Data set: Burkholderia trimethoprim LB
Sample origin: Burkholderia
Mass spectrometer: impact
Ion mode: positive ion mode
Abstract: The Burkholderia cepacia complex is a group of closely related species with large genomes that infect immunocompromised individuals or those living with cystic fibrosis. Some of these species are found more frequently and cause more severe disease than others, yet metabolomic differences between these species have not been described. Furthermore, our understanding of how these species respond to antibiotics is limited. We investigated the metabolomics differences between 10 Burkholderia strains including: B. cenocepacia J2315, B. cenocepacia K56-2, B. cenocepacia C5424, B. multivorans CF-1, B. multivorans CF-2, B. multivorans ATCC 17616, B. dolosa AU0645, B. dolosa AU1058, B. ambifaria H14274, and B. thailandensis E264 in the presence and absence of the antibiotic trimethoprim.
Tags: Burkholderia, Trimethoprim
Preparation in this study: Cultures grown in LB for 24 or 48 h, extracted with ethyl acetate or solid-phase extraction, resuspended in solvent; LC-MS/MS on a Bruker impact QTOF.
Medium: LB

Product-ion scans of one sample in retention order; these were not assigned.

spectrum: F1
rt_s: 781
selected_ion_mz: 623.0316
mz: [331.9561, 393.9728, 455.9857, 475.9933, 477.9883, 540.0069, 558.0193, 623.0330]
height: [32, 50, 27, 29, 49, 100, 31, 90]

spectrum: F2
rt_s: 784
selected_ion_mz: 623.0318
mz: [393.9698, 413.9788, 475.9924, 477.9902, 540.0043, 558.0177, 623.0300]
height: [55, 36, 35, 48, 87, 29, 100]

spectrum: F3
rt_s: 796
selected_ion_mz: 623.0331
mz: [131.0846, 393.9698, 415.9734, 475.9933, 477.9880, 540.0050, 621.2735, 623.0323]
height: [32, 56, 34, 37, 40, 80, 55, 100]

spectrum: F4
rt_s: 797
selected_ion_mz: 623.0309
mz: [393.9709, 413.9757, 415.9739, 477.9907, 540.0070, 558.0175, 623.0314]
height: [33, 23, 18, 34, 66, 31, 100]

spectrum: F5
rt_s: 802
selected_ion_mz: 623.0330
mz: [393.9712, 475.9921, 477.9893, 540.0060, 623.0327]
height: [38, 31, 51, 100, 88]

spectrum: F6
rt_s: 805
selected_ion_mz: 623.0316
mz: [331.9548, 393.9720, 455.9865, 477.9904, 540.0064, 558.0161, 623.0308]
height: [23, 28, 26, 35, 76, 29, 100]

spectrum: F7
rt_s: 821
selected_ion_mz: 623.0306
mz: [331.9534, 393.9704, 475.9957, 477.9909, 540.0059, 558.0168, 623.0305]
height: [35, 47, 34, 57, 100, 31, 92]

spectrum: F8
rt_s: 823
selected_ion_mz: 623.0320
mz: [393.9700, 477.9904, 540.0060, 623.0311]
height: [44, 28, 84, 100]

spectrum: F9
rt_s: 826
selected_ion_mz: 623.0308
mz: [393.9712, 415.9717, 475.9919, 540.0061, 558.0172, 623.0281]
height: [47, 39, 42, 98, 43, 100]

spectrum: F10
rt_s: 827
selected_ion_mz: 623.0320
mz: [393.9727, 413.9760, 415.9722, 455.9879, 475.9934, 477.9887, 540.0061, 558.0167, 623.0319]
height: [57, 34, 31, 34, 31, 60, 85, 36, 100]

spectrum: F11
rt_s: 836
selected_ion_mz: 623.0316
mz: [331.9549, 393.9719, 455.9836, 477.9902, 540.0068, 558.0159, 623.0303]
height: [29, 46, 47, 51, 88, 33, 100]

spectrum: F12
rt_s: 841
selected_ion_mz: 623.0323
mz: [331.9546, 393.9707, 475.9985, 477.9927, 540.0081, 623.0331]
height: [28, 50, 38, 40, 80, 100]

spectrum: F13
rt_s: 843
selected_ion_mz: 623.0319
mz: [125.9917, 351.9619, 393.9740, 413.9779, 415.9712, 477.9921, 540.0048, 623.0324]
height: [20, 30, 31, 34, 24, 36, 75, 100]

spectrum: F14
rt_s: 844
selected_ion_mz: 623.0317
mz: [413.9752, 477.9939, 540.0070, 623.0305]
height: [26, 51, 78, 100]

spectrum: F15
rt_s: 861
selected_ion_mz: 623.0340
mz: [393.9713, 477.9887, 540.0059, 558.0160, 623.0323]
height: [39, 51, 80, 31, 100]

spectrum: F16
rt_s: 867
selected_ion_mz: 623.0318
mz: [393.9723, 413.9754, 475.9936, 477.9939, 540.0067, 623.0342]
height: [32, 28, 21, 37, 77, 100]

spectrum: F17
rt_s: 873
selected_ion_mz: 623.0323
mz: [415.9720, 477.9886, 540.0033, 558.0156, 621.2726, 623.0339]
height: [28, 58, 84, 32, 36, 100]

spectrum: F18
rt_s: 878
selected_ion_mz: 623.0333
mz: [331.9549, 393.9700, 540.0068, 623.0300]
height: [25, 29, 72, 100]

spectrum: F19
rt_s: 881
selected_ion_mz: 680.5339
mz: [112.0281, 223.0493, 231.1434, 240.1490, 295.1952, 313.2742, 350.2581, 350.7601, 351.2617, 351.7619, 352.2566, 353.2664, 354.2700, 359.2637, 359.7657, 387.2411, 515.3960, 515.8973, 516.3990, 516.9001]
height: [1, 1, 16, 2, 1, 2, 93, 42, 11, 2, 2, 100, 15, 2, 1, 4, 45, 27, 10, 2]

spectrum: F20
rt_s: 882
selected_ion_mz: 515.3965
mz: [71.0857, 85.1009, 95.0854, 109.1015, 112.0281, 131.0015, 149.0124, 223.0494, 231.1439, 240.1492, 295.1950, 296.1978, 313.2051, 313.2727, 331.2172, 350.2581, 350.7603, 351.2599, 387.2419, 388.2469, 405.2541, 515.3963]
height: [4, 4, 6, 3, 31, 10, 4, 26, 42, 6, 16, 3, 13, 4, 10, 100, 38, 9, 19, 4, 5, 37]

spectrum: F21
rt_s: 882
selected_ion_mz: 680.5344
mz: [223.0501, 231.1433, 240.1485, 295.1935, 313.2744, 350.2583, 350.7603, 351.2612, 351.7637, 352.2562, 353.2664, 354.2700, 359.2636, 387.2417, 515.3958, 515.8976, 516.3994, 516.8991, 517.3930]
height: [1, 17, 2, 1, 2, 93, 40, 10, 2, 2, 100, 16, 2, 3, 43, 28, 10, 3, 1]

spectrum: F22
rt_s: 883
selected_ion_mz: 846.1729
mz: [231.1427, 350.2582, 350.7599, 351.2615, 351.7619, 352.2605, 352.7575, 359.2639, 359.7643, 515.3961, 515.8973, 516.3993, 516.9006, 517.3929, 680.5354, 681.0394, 681.5360]
height: [1, 100, 40, 12, 2, 3, 1, 3, 1, 44, 27, 11, 3, 2, 2, 2, 1]

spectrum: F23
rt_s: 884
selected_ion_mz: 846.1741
mz: [350.2583, 350.7604, 351.2605, 351.7621, 352.2578, 359.2634, 515.3952, 515.8973, 516.3995, 516.8969, 680.5328, 681.0357]
height: [100, 48, 11, 2, 3, 5, 48, 32, 10, 3, 3, 2]

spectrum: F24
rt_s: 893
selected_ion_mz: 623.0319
mz: [393.9680, 413.9771, 475.9918, 477.9869, 540.0075, 558.0205, 623.0325]
height: [48, 49, 41, 54, 89, 34, 100]

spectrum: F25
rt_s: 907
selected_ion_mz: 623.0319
mz: [393.9714, 455.9905, 540.0059, 623.0291]
height: [48, 42, 100, 97]

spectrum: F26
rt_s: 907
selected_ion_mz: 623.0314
mz: [331.9543, 393.9707, 415.9714, 477.9890, 540.0066, 623.0319]
height: [38, 36, 33, 46, 82, 100]

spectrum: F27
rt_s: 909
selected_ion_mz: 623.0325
mz: [393.9694, 477.9882, 540.0071, 623.0312]
height: [52, 38, 87, 100]

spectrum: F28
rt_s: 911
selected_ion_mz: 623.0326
mz: [393.9709, 413.9776, 540.0076, 623.0314]
height: [60, 42, 83, 100]

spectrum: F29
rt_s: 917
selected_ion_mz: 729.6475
mz: [376.3192, 377.3214, 591.5374]
height: [100, 22, 4]

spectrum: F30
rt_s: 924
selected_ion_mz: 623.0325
mz: [413.9754, 477.9871, 540.0082, 623.0298]
height: [28, 27, 68, 100]
